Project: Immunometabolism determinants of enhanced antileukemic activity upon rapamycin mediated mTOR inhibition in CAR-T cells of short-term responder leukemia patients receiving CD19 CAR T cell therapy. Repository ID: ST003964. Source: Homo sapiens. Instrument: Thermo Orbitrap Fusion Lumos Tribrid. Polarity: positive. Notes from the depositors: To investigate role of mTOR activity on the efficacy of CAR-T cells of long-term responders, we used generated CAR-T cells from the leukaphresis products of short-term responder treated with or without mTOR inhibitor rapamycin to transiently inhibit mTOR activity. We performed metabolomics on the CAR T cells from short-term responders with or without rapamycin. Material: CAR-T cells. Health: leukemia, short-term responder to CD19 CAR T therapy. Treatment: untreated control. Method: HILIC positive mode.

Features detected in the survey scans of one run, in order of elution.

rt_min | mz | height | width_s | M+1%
5.23 | 824.6142 | 2.2e5 | 19 | -
5.23 | 72.0808 | 1.3e5 | 14 | -
5.24 | 100.0757 | 8.0e5 | 10 | -
5.24 | 115.0695 | 5.6e5 | 7 | -
5.24 | 611.5397 | 2.6e5 | 11 | -
5.26 | 828.6472 | 2.1e5 | 12 | 51
5.26 | 826.6309 | 2.0e5 | 16 | -
5.26 | 800.6523 | 1.8e5 | 25 | -
5.26 | 242.2844 | 1.6e5 | 6 | -
5.26 | 152.0473 | 1.6e5 | 37 | -
5.26 | 392.2926 | 1.5e5 | 16 | -
5.26 | 162.9689 | 1.2e5 | 21 | -
5.27 | 803.6722 | 1.3e5 | 8 | -
5.27 | 763.5470 | 1.3e5 | 7 | -
5.27 | 612.5431 | 1.3e5 | 9 | -
5.28 | 799.6390 | 2.8e5 | 19 | -
5.28 | 87.0634 | 1.7e5 | 35 | -
5.28 | 118.0862 | 1.4e5 | 17 | -
5.29 | 103.1247 | 2.6e5 | 83 | -
5.29 | 818.6525 | 1.6e5 | 7 | -
5.30 | 780.5889 | 9.4e5 | 21 | -
5.30 | 258.2064 | 1.5e5 | 16 | -
5.30 | 129.1023 | 1.3e5 | 11 | -
5.31 | 139.1229 | 9.2e5 | 9 | -
5.31 | 131.1624 | 2.3e5 | 197 | -
5.31 | 86.9520 | 1.7e5 | 11 | -
5.31 | 168.1132 | 1.3e5 | 3 | -
5.32 | 751.5462 | 1.4e6 | 28 | -
5.32 | 817.6495 | 5.1e5 | 16 | -
5.32 | 107.0491 | 2.1e5 | 15 | -
5.32 | 362.3264 | 1.7e5 | 11 | -
5.32 | 445.1204 | 1.3e5 | 6 | -
5.32 | 167.1068 | 1.3e5 | 7 | -
5.33 | 99.0552 | 7.8e5 | 14 | -
5.33 | 781.5931 | 4.4e5 | 20 | -
5.33 | 742.5745 | 3.7e5 | 9 | 43
5.33 | 484.2821 | 2.4e5 | 22 | -
5.33 | 802.6683 | 2.2e5 | 18 | -
5.33 | 267.2068 | 2.2e5 | 16 | -
5.33 | 87.6240 | 1.3e5 | 5 | -
5.33 | 570.4577 | 1.3e5 | 13 | -
5.33 | 123.0916 | 1.2e5 | 11 | -
5.34 | 121.9661 | 1.1e6 | 7 | -
5.34 | 144.9889 | 3.5e5 | 13 | -
5.34 | 199.1804 | 2.0e5 | 11 | -
5.34 | 675.5433 | 1.6e5 | 24 | -
5.34 | 139.0754 | 1.4e5 | 18 | -
5.34 | 157.1335 | 1.3e5 | 4 | -
5.34 | 196.1260 | 1.9e5 | 11 | -
5.34 | 760.6207 | 1.9e5 | 3 | 78
5.34 | 115.0632 | 1.7e5 | 16 | -
5.34 | 531.4078 | 1.6e5 | 19 | -
5.34 | 452.3947 | 1.4e5 | 14 | -
5.34 | 205.1700 | 1.2e5 | 10 | -
5.36 | 816.6442 | 1.0e6 | 19 | -
5.36 | 100.0757 | 7.2e5 | 8 | -
5.36 | 738.5432 | 4.6e5 | 11 | 52
5.36 | 468.3893 | 1.7e5 | 36 | -
5.36 | 145.0971 | 1.2e5 | 7 | -
5.37 | 773.6248 | 6.3e5 | 15 | -
5.37 | 780.5525 | 4.9e5 | 16 | 62
5.37 | 798.5992 | 4.2e5 | 16 | 56
5.37 | 181.0335 | 1.6e5 | 10 | -
5.37 | 123.0553 | 1.5e5 | 12 | -
5.37 | 104.1344 | 1.2e5 | 4 | -
5.37 | 183.1017 | 1.2e5 | 6 | -
5.38 | 776.6451 | 2.5e5 | 16 | -
5.38 | 153.0911 | 1.2e5 | 4 | -
5.40 | 648.4620 | 1.4e5 | 5 | -
5.40 | 394.3529 | 1.3e5 | 6 | -
5.41 | 800.6155 | 9.4e5 | 16 | -
5.41 | 81.0447 | 7.3e5 | 4 | -
5.41 | 137.0454 | 4.4e5 | 4 | -
5.41 | 717.5617 | 2.5e5 | 20 | -
5.41 | 108.0807 | 1.8e5 | 20 | -
5.41 | 100.1121 | 1.4e5 | 7 | -
5.42 | 759.6076 | 1.2e5 | 6 | -
5.43 | 178.2872 | 4.3e5 | 7 | -
5.43 | 771.6084 | 4.1e5 | 29 | -
5.43 | 793.5567 | 1.7e5 | 5 | -
5.43 | 196.1809 | 1.6e5 | 34 | -
5.43 | 119.0855 | 1.5e5 | 28 | -
5.43 | 157.1335 | 1.5e5 | 7 | -
5.43 | 607.5087 | 1.4e5 | 6 | -
5.44 | 772.6211 | 1.1e6 | 28 | -
5.44 | 775.6405 | 8.8e5 | 15 | -
5.44 | 716.5588 | 5.5e5 | 21 | -
5.44 | 87.3998 | 4.5e5 | 15 | -
5.44 | 803.6338 | 2.7e5 | 19 | -
5.44 | 764.5586 | 2.0e5 | 23 | -
5.44 | 147.9774 | 1.8e5 | 46 | -
5.44 | 169.0859 | 1.3e5 | 22 | -
5.45 | 146.1175 | 2.6e5 | 13 | -
5.45 | 844.6520 | 2.1e5 | 12 | -
5.45 | 134.0964 | 1.7e5 | 15 | -
5.45 | 102.0550 | 1.5e5 | 8 | -
5.45 | 242.2844 | 1.3e5 | 11 | -
5.46 | 801.6191 | 5.3e5 | 16 | -
5.46 | 583.5085 | 4.1e5 | 11 | 42
5.46 | 609.5238 | 1.6e5 | 18 | -
5.46 | 87.5129 | 1.5e5 | 18 | -
5.46 | 262.1916 | 1.3e5 | 12 | -
5.47 | 139.1229 | 7.5e5 | 10 | -
5.47 | 361.2738 | 2.3e5 | 24 | -
5.47 | 526.4314 | 2.3e5 | 23 | -
5.47 | 372.1015 | 2.1e5 | 3 | -
5.47 | 87.5114 | 2.0e5 | 18 | -
5.47 | 87.6255 | 1.6e5 | 15 | -
5.47 | 80.5030 | 1.5e5 | 11 | -
5.48 | 344.2279 | 2.5e5 | 10 | -
5.48 | 87.4015 | 2.3e5 | 21 | -
5.48 | 87.1760 | 1.6e5 | 13 | -
5.48 | 814.6835 | 1.5e5 | 27 | -
5.49 | 802.6299 | 5.3e5 | 18 | -
5.49 | 87.6239 | 2.6e5 | 17 | -
5.49 | 269.1075 | 1.9e5 | 6 | -
5.50 | 121.9661 | 1.4e6 | 8 | -
5.50 | 104.9922 | 3.8e5 | 5 | -
5.50 | 187.9570 | 2.1e5 | 6 | -
5.50 | 846.6675 | 1.5e5 | 13 | -
5.50 | 210.0091 | 1.7e5 | 12 | -
5.50 | 87.7354 | 1.6e5 | 15 | -
5.51 | 97.0760 | 7.0e5 | 47 | -
5.51 | 152.0473 | 1.6e5 | 16 | -
5.51 | 681.4841 | 1.5e5 | 11 | -
5.51 | 112.0392 | 1.3e5 | 5 | -
5.51 | 94.0651 | 1.2e5 | 6 | -
5.51 | 337.1426 | 1.2e5 | 7 | -
5.52 | 268.1041 | 9.9e5 | 17 | -
5.52 | 756.5870 | 2.4e5 | 32 | -
5.52 | 84.6222 | 1.6e5 | 6 | -
5.52 | 424.3635 | 1.5e5 | 51 | -
5.53 | 121.9661 | 1.2e6 | 5 | -
5.53 | 675.5429 | 1.9e5 | 10 | -
5.54 | 772.5840 | 1.2e6 | 17 | -
5.54 | 782.6047 | 3.3e5 | 18 | -
5.54 | 302.3056 | 2.3e5 | 27 | -
5.54 | 496.4208 | 1.5e5 | 14 | -
5.54 | 609.5234 | 1.4e5 | 10 | -
5.55 | 722.5111 | 4.0e5 | 17 | -
5.55 | 253.1912 | 1.2e5 | 5 | -
5.56 | 178.2865 | 3.6e5 | 5 | -
5.56 | 364.2611 | 2.6e5 | 16 | -
5.56 | 740.5573 | 2.1e5 | 22 | -
5.56 | 754.5374 | 1.6e5 | 15 | -
5.56 | 394.3530 | 1.6e5 | 8 | -
5.56 | 611.5398 | 1.6e5 | 3 | -
5.56 | 372.1019 | 1.4e5 | 7 | -
5.57 | 144.9752 | 2.7e5 | 9 | -
5.58 | 722.5945 | 1.3e5 | 3 | -
5.59 | 139.1230 | 8.5e5 | 31 | -
5.59 | 773.5876 | 5.8e5 | 18 | -
5.59 | 628.1945 | 1.6e5 | 7 | -
5.60 | 266.9251 | 3.8e5 | 4 | -
5.60 | 74.0984 | 2.7e5 | 6 | -
5.60 | 218.1541 | 1.4e5 | 15 | -
5.61 | 123.9643 | 7.5e5 | 82 | -
5.61 | 101.1073 | 4.9e5 | 85 | -
5.61 | 230.1400 | 4.5e5 | 103 | -
5.61 | 210.1601 | 3.3e5 | 11 | -
5.61 | 212.1645 | 2.0e5 | 13 | -
5.61 | 164.0069 | 1.5e5 | 11 | -
5.61 | 143.0816 | 1.4e5 | 7 | -
5.61 | 742.5723 | 1.3e5 | 5 | -
5.62 | 754.5723 | 1.3e6 | 41 | 51
5.62 | 100.0756 | 7.0e5 | 3 | -
5.62 | 783.6088 | 2.2e5 | 14 | -
5.62 | 211.9930 | 1.5e5 | 10 | -
5.62 | 360.3627 | 1.5e5 | 6 | -
5.63 | 818.6379 | 3.1e5 | 13 | -
5.63 | 399.2506 | 2.4e5 | 23 | -
5.63 | 723.5144 | 2.0e5 | 19 | -
5.63 | 82.9561 | 1.5e5 | 15 | -
5.63 | 452.3943 | 1.3e5 | 3 | -
5.64 | 732.5885 | 4.4e5 | 18 | -
5.64 | 757.5562 | 2.5e5 | 22 | -
5.64 | 388.2542 | 1.9e5 | 38 | -
5.64 | 178.1228 | 1.3e5 | 6 | -
5.65 | 81.0447 | 8.8e5 | 21 | -
5.65 | 138.0913 | 5.4e5 | 106 | -
5.65 | 344.2279 | 1.9e5 | 39 | -
5.65 | 554.1757 | 1.7e5 | 56 | -
5.65 | 117.1022 | 1.3e5 | 9 | -
5.66 | 111.0552 | 6.8e5 | 26 | -
5.66 | 84.5108 | 5.2e5 | 14 | -
5.66 | 84.6223 | 2.5e5 | 16 | -
5.66 | 84.7322 | 1.4e5 | 7 | -
5.66 | 110.0601 | 1.2e5 | 7 | -
5.67 | 733.5922 | 2.5e5 | 27 | -
5.67 | 336.3262 | 2.1e5 | 90 | -
5.67 | 159.0278 | 1.9e5 | 10 | -
5.67 | 759.6115 | 1.7e5 | 9 | -
5.67 | 187.9568 | 1.7e5 | 18 | -
5.67 | 364.1424 | 1.4e5 | 7 | -
5.68 | 195.1379 | 1.4e5 | 7 | -
5.69 | 118.0862 | 1.7e5 | 9 | -
5.69 | 137.0962 | 1.2e5 | 3 | -
5.70 | 84.5092 | 1.0e6 | 17 | -
5.70 | 138.0428 | 4.4e5 | 10 | -
5.70 | 84.6207 | 4.3e5 | 17 | -
5.70 | 712.5258 | 1.4e5 | 8 | -
5.71 | 728.5575 | 7.5e5 | 19 | -
5.71 | 691.5465 | 3.6e5 | 14 | -
5.71 | 740.5584 | 1.6e5 | 3 | -
5.71 | 701.5595 | 1.5e5 | 5 | -
5.71 | 81.0699 | 1.3e5 | 6 | -
5.71 | 196.1260 | 1.3e5 | 5 | -
5.71 | 306.0053 | 3.7e5 | 16 | -
5.71 | 734.6039 | 2.8e5 | 10 | -
5.71 | 819.6412 | 2.3e5 | 10 | -
5.71 | 300.2020 | 2.3e5 | 16 | -
5.71 | 814.6851 | 1.7e5 | 5 | -
5.71 | 339.2893 | 1.6e5 | 9 | -
5.71 | 107.0604 | 1.5e5 | 53 | -
5.71 | 253.1910 | 1.4e5 | 6 | -
5.72 | 103.1310 | 1.3e6 | 6 | -
5.72 | 98.9842 | 2.6e5 | 30 | -
5.72 | 394.3526 | 1.5e5 | 69 | -
5.72 | 190.1455 | 1.2e5 | 7 | -
5.73 | 111.0552 | 7.7e5 | 3 | -
5.73 | 84.2854 | 1.6e5 | 20 | -
5.73 | 181.0287 | 1.5e5 | 16 | -
5.74 | 184.0734 | 8.9e5 | 47 | -
5.74 | 205.1699 | 1.2e5 | 12 | -
5.75 | 75.0997 | 7.3e5 | 39 | -
5.75 | 372.1017 | 1.9e5 | 25 | -
5.75 | 154.1226 | 1.8e5 | 6 | -
5.75 | 134.0963 | 1.4e5 | 5 | -
5.76 | 719.5777 | 1.1e6 | 32 | -
5.76 | 730.5742 | 8.9e5 | 23 | 45
5.76 | 468.3893 | 1.7e5 | 27 | -
5.76 | 256.1755 | 1.5e5 | 10 | -
5.76 | 162.9689 | 1.4e5 | 6 | -
5.77 | 299.0619 | 1.2e5 | 9 | -
5.78 | 726.5427 | 1.5e6 | 17 | -
5.78 | 690.5430 | 8.1e5 | 16 | -
5.78 | 790.5374 | 5.6e5 | 18 | -
5.78 | 756.5523 | 4.3e5 | 24 | -
5.78 | 729.5616 | 3.4e5 | 19 | -
5.78 | 628.1945 | 1.7e5 | 21 | -
5.78 | 284.3313 | 1.6e5 | 27 | -
5.78 | 651.5341 | 1.2e5 | 10 | -
5.79 | 111.0552 | 8.0e5 | 4 | -
5.79 | 99.0553 | 4.8e5 | 47 | -
5.79 | 115.0753 | 2.1e5 | 17 | -
5.79 | 203.2199 | 1.6e5 | 31 | -
5.79 | 740.5589 | 1.4e5 | 5 | -
5.80 | 148.1120 | 2.0e5 | 61 | -
5.80 | 157.1335 | 1.5e5 | 41 | -
5.80 | 212.1281 | 1.3e5 | 35 | -
5.81 | 179.1067 | 1.4e5 | 13 | -
5.81 | 238.1915 | 1.4e5 | 33 | -
5.81 | 110.0212 | 1.4e5 | 18 | -
5.81 | 139.9879 | 1.3e5 | 6 | -
5.82 | 105.9535 | 6.2e5 | 10 | -
5.82 | 178.2860 | 3.7e5 | 6 | -
5.82 | 145.0972 | 1.4e5 | 14 | -
5.84 | 748.5825 | 1.2e6 | 17 | 48
5.84 | 101.1073 | 6.3e5 | 21 | -
5.84 | 730.5375 | 4.8e5 | 26 | -
5.84 | 628.5383 | 3.1e5 | 19 | -
5.84 | 81.3947 | 1.8e5 | 23 | -
5.85 | 100.0757 | 7.4e5 | 14 | -
5.85 | 727.5463 | 6.3e5 | 20 | -
5.85 | 218.1541 | 1.9e5 | 24 | -
5.85 | 230.2480 | 1.6e5 | 5 | -
5.85 | 780.5518 | 1.6e5 | 2 | -
5.85 | 180.1020 | 1.5e5 | 29 | -
5.85 | 85.3947 | 1.4e5 | 20 | -
5.85 | 452.3947 | 1.3e5 | 72 | -
5.86 | 791.5407 | 2.7e5 | 23 | -
5.86 | 585.5241 | 2.2e5 | 9 | -
5.86 | 537.5355 | 1.3e5 | 4 | -
5.86 | 94.0652 | 1.2e5 | 25 | -
5.87 | 111.0552 | 9.2e5 | 4 | -
5.87 | 797.5872 | 4.4e5 | 18 | -
5.87 | 262.1914 | 1.6e5 | 24 | -
5.87 | 318.1910 | 1.3e5 | 4 | -
5.88 | 254.0179 | 2.7e5 | 8 | -
5.88 | 356.0703 | 1.5e5 | 14 | -
5.88 | 424.3638 | 1.5e5 | 23 | -
5.88 | 194.1177 | 1.4e5 | 3 | -
5.89 | 109.0648 | 1.5e5 | 11 | -
5.91 | 796.5831 | 9.2e5 | 18 | -
5.91 | 627.5345 | 7.3e5 | 16 | -
5.91 | 203.1390 | 5.9e5 | 26 | -
5.91 | 339.2893 | 1.8e5 | 19 | -
5.91 | 186.1490 | 1.2e5 | 5 | -
5.91 | 253.1912 | 1.2e5 | 16 | -
5.92 | 111.0552 | 1.0e6 | 5 | -
5.92 | 81.0447 | 8.7e5 | 9 | -
5.92 | 795.5719 | 6.4e5 | 21 | -
5.92 | 95.0604 | 5.3e5 | 375 | -
5.92 | 731.5420 | 2.0e5 | 28 | -
5.93 | 81.6185 | 3.8e5 | 13 | -
5.93 | 248.0590 | 2.1e5 | 8 | -
5.93 | 626.5221 | 1.5e5 | 9 | -
5.93 | 512.4154 | 1.2e5 | 46 | -
5.94 | 766.5373 | 1.6e6 | 20 | 57
5.94 | 103.9553 | 1.3e6 | 71 | -
5.94 | 123.9643 | 7.4e5 | 9 | -
5.94 | 625.5192 | 2.1e5 | 13 | -
5.94 | 392.2281 | 1.3e5 | 5 | -
5.94 | 172.1332 | 1.2e5 | 17 | -
5.95 | 794.5678 | 1.2e6 | 24 | -
5.95 | 233.9150 | 3.1e5 | 10 | -
5.96 | 561.5238 | 2.7e5 | 21 | -
5.96 | 224.1759 | 2.2e5 | 37 | -
5.96 | 139.0754 | 1.5e5 | 80 | -
5.96 | 81.7314 | 1.4e5 | 12 | -
5.97 | 100.0756 | 7.6e5 | 6 | -
5.97 | 737.5785 | 4.2e5 | 15 | -
5.97 | 297.0827 | 1.4e5 | 30 | -
5.98 | 97.0760 | 6.1e5 | 9 | -
5.98 | 706.5747 | 5.6e5 | 14 | 46
5.98 | 276.1959 | 2.7e5 | 77 | -
5.98 | 81.6201 | 2.2e5 | 17 | -
5.98 | 81.7301 | 1.7e5 | 14 | -
5.98 | 755.5406 | 1.4e5 | 18 | -
5.98 | 429.0889 | 1.3e5 | 37 | -
5.98 | 570.4576 | 1.2e5 | 5 | -
5.98 | 254.0244 | 1.2e5 | 8 | -
5.98 | 104.9923 | 2.1e5 | 7 | -
5.99 | 121.9661 | 1.4e6 | 10 | -
5.99 | 103.1310 | 1.0e6 | 2 | -
5.99 | 700.5273 | 5.2e5 | 12 | 38
5.99 | 222.1490 | 1.5e5 | 63 | -
5.99 | 810.6008 | 1.3e5 | 7 | -
5.99 | 193.1224 | 1.2e5 | 36 | -
6.00 | 90.0549 | 4.2e5 | 17 | -
6.00 | 792.6203 | 1.2e5 | 12 | -
6.02 | 111.0552 | 1.1e6 | 4 | -
6.02 | 81.0447 | 8.2e5 | 5 | -
6.02 | 196.1260 | 1.5e5 | 21 | -
6.02 | 153.0910 | 1.4e5 | 79 | -
6.02 | 101.0598 | 1.3e5 | 62 | -
6.03 | 764.5219 | 6.0e5 | 15 | 57
6.03 | 754.5368 | 2.9e5 | 10 | -
6.03 | 87.0634 | 1.7e5 | 34 | -
6.03 | 318.1912 | 1.4e5 | 69 | -
6.04 | 74.0988 | 2.2e5 | 9 | -
6.04 | 209.1536 | 1.6e5 | 41 | -
6.04 | 153.1386 | 1.6e5 | 64 | -
6.04 | 155.1066 | 1.3e5 | 45 | -
6.05 | 97.0760 | 7.5e5 | 5 | -
6.05 | 100.1121 | 1.8e5 | 17 | -
6.05 | 321.3153 | 1.4e5 | 7 | -
6.05 | 445.1201 | 1.4e5 | 6 | -
6.05 | 496.4207 | 1.2e5 | 73 | -
6.06 | 722.5601 | 2.3e5 | 17 | -
6.06 | 701.5606 | 1.6e5 | 15 | -
6.06 | 246.2429 | 1.3e5 | 9 | -
6.06 | 625.5195 | 1.2e5 | 5 | -
6.07 | 704.5214 | 3.7e5 | 19 | 59
6.09 | 109.0648 | 1.3e5 | 54 | -
6.10 | 630.5535 | 1.4e5 | 5 | -
6.10 | 218.2116 | 1.3e5 | 18 | -
6.11 | 103.1312 | 1.5e6 | 4 | -
6.11 | 740.5221 | 1.1e6 | 15 | 57
6.12 | 142.1227 | 1.7e5 | 45 | -
6.13 | 78.5040 | 2.1e5 | 12 | -
6.13 | 688.5266 | 2.1e5 | 15 | -
6.13 | 709.5475 | 1.9e5 | 13 | -
6.13 | 599.5036 | 1.7e5 | 14 | -
6.14 | 90.0549 | 6.7e5 | 14 | -
6.14 | 773.5872 | 4.5e5 | 21 | -
6.14 | 123.0997 | 4.5e5 | 70 | -
6.14 | 629.5497 | 2.2e5 | 17 | -
6.14 | 119.0856 | 1.6e5 | 6 | -
6.14 | 678.5414 | 1.6e5 | 21 | -
6.14 | 356.0705 | 1.3e5 | 9 | -
6.14 | 209.1172 | 1.2e5 | 7 | -
6.15 | 75.0997 | 6.9e5 | 2 | -
6.15 | 733.5922 | 1.5e5 | 27 | -
6.16 | 100.0757 | 6.9e5 | 9 | -
6.16 | 675.5143 | 1.5e5 | 25 | -
6.16 | 738.5068 | 1.3e5 | 8 | -
6.17 | 708.5443 | 9.5e5 | 11 | -
6.17 | 772.5829 | 9.1e5 | 23 | -
6.17 | 121.1012 | 1.7e5 | 30 | -
6.18 | 84.0444 | 1.4e5 | 71 | -
6.18 | 98.0600 | 1.3e5 | 7 | -
6.18 | 193.0064 | 1.2e5 | 26 | -
6.19 | 97.0760 | 5.9e5 | 7 | -
6.19 | 705.5583 | 1.3e5 | 2 | -
6.20 | 121.9661 | 1.2e6 | 5 | -
6.20 | 144.9851 | 3.0e5 | 3 | -
6.20 | 172.1332 | 1.2e5 | 47 | -
6.20 | 152.0706 | 1.2e5 | 26 | -
6.21 | 631.5651 | 1.6e5 | 14 | -
6.21 | 195.1379 | 1.2e5 | 36 | -
6.22 | 676.5261 | 1.9e5 | 17 | -
6.22 | 258.2064 | 1.4e5 | 68 | -
6.23 | 674.5119 | 3.8e5 | 18 | -
6.23 | 531.4076 | 1.5e5 | 50 | -
6.24 | 692.5222 | 3.4e5 | 14 | -
6.24 | 194.1175 | 1.3e5 | 32 | -
6.26 | 111.0552 | 1.2e6 | 17 | -
6.26 | 664.5277 | 7.0e5 | 14 | -
6.27 | 230.0039 | 1.4e5 | 21 | -
